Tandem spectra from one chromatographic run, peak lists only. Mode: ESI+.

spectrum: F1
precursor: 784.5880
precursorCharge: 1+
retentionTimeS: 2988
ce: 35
mz: [504.2465, 502.5198, 520.4059, 601.3800, 656.1328, 522.3647, 560.1569, 531.1877, 767.4241, 764.6074, 409.4539, 571.3285, 641.7369, 695.7786, 672.4185, 761.7889, 684.3963, 443.1228, 618.1992, 473.1932]
intensity: [1.00, 0.56, 0.46, 0.36, 0.18, 0.17, 0.16, 0.14, 0.11, 0.10, 0.10, 0.09, 0.08, 0.07, 0.07, 0.07, 0.07, 0.06, 0.05, 0.04]

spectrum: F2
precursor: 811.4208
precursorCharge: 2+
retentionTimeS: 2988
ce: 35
mz: [736.9093, 680.3935, 788.5400, 723.0711, 666.3409, 1165.6018, 1164.7190, 794.0646, 1222.4847, 1066.4846, 1166.6519, 1065.4839, 727.8342, 737.8500, 681.5362, 308.2714, 994.5328, 1223.5820, 671.5456, 995.5146, 793.2770, 1221.4512, 722.3547, 1067.5122, 728.7015, 682.8450, 802.5956, 456.2540]
intensity: [1.00, 0.50, 0.20, 0.13, 0.13, 0.10, 0.08, 0.08, 0.07, 0.07, 0.05, 0.04, 0.04, 0.03, 0.03, 0.02, 0.02, 0.02, 0.02, 0.02, 0.02, 0.02, 0.02, 0.02, 0.02, 0.02, 0.02, 0.02]

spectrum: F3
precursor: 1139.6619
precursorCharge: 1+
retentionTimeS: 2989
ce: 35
mz: [1081.5356, 1121.5826, 1010.5013, 1082.5261, 1053.5764, 1111.5931, 914.5629, 1122.6937]
intensity: [1.00, 0.42, 0.04, 0.04, 0.03, 0.03, 0.01, 0.01]

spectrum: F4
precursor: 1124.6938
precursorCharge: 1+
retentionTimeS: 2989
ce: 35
mz: [1066.5908, 1106.5942, 1065.6580, 995.5853, 1096.5927, 1038.7505, 1067.5721, 1105.9066, 1062.5671, 864.4724, 994.4834, 1107.4469, 899.5919]
intensity: [1.00, 0.25, 0.10, 0.07, 0.04, 0.03, 0.03, 0.03, 0.02, 0.02, 0.01, 0.01, 0.01]

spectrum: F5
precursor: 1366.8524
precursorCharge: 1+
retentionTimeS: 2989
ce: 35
mz: [1322.7880]
intensity: [1.00]

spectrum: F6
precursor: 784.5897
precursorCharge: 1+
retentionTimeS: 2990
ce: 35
mz: [502.1788, 504.4420, 520.4034, 643.1599, 601.0296, 484.8097, 671.3066, 321.1498, 347.3594, 445.3321, 455.1318, 601.7206, 679.2516, 475.7957, 574.2287]
intensity: [1.00, 0.58, 0.40, 0.33, 0.22, 0.16, 0.14, 0.11, 0.11, 0.10, 0.09, 0.07, 0.05, 0.05, 0.04]

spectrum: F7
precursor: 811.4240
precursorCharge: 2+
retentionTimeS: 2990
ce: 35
mz: [736.7291, 680.2668, 737.4222, 788.5255, 1165.5273, 722.9161, 680.9678, 666.1616, 794.0427, 1164.5471, 1066.4249, 1222.5159, 1166.4838, 728.0837, 793.2915, 1065.4120, 995.4084, 1221.5164, 308.2097, 666.9176, 802.1598, 1223.5629, 456.0745, 539.3600, 1359.6071, 626.3563, 439.2114, 555.1371]
intensity: [1.00, 0.55, 0.42, 0.23, 0.20, 0.15, 0.15, 0.14, 0.08, 0.08, 0.08, 0.07, 0.07, 0.06, 0.06, 0.05, 0.05, 0.04, 0.03, 0.03, 0.03, 0.03, 0.02, 0.02, 0.02, 0.02, 0.02, 0.02]

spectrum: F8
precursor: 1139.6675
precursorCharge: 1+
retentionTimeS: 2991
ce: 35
mz: [1081.5413, 1121.6208, 1010.4888, 1082.5637, 1053.5037, 1111.5281, 1122.6066, 914.5886, 879.4529]
intensity: [1.00, 0.40, 0.04, 0.04, 0.03, 0.03, 0.01, 0.01, 0.01]

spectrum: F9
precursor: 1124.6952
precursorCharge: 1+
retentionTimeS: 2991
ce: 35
mz: [1066.6509, 1065.7576, 1106.6501, 995.6084, 1105.8036, 1067.7350, 1096.6515, 1038.6479, 994.8184, 864.5223, 1107.5386, 949.5979, 899.4658, 1062.7758]
intensity: [1.00, 0.30, 0.25, 0.07, 0.06, 0.04, 0.04, 0.03, 0.03, 0.02, 0.02, 0.02, 0.01, 0.01]

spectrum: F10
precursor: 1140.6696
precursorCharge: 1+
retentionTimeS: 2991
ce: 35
mz: [1082.6044, 1122.6123, 1081.6887, 1121.7380, 1011.5190, 1054.4968, 1083.6074, 1112.6057, 1010.5884, 1123.6272]
intensity: [1.00, 0.42, 0.27, 0.08, 0.05, 0.03, 0.03, 0.02, 0.01, 0.01]

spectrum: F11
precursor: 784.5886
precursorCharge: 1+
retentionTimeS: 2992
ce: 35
mz: [504.5432, 502.4075, 559.8886, 505.3439, 522.7090, 506.5086, 671.3497, 520.3185, 642.4696, 521.9735, 601.6133, 556.3785, 740.4852, 723.3213, 575.4898, 728.7668, 479.5533, 672.5533, 767.3800, 686.6125, 445.2150, 766.5501]
intensity: [1.00, 0.98, 0.42, 0.36, 0.25, 0.23, 0.20, 0.18, 0.17, 0.16, 0.16, 0.11, 0.10, 0.10, 0.09, 0.08, 0.08, 0.08, 0.07, 0.07, 0.04, 0.03]

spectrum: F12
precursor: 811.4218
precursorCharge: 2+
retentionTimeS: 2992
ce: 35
mz: [736.9302, 680.5534, 788.4849, 1165.5078, 723.0047, 679.9328, 666.2776, 793.6689, 1164.4904, 1222.5242, 1066.4734, 1065.4126, 1166.5104, 728.5177, 995.4939, 667.0120, 801.8782, 737.8845, 727.7722, 794.4914, 1223.5334, 681.4873, 308.1671, 1221.3569, 994.4759, 439.1113, 555.3297, 539.2784]
intensity: [1.00, 0.34, 0.21, 0.15, 0.13, 0.10, 0.10, 0.08, 0.07, 0.07, 0.07, 0.05, 0.05, 0.04, 0.03, 0.03, 0.03, 0.03, 0.03, 0.02, 0.02, 0.02, 0.02, 0.02, 0.02, 0.02, 0.01, 0.01]

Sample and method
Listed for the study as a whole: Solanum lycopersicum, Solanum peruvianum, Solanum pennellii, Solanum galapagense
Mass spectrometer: LTQ-FT (Thermo Fisher Scientific)
Sample: organism: Solanum galapagense; tissue: fruit; cultivar: LA1408
Dataset: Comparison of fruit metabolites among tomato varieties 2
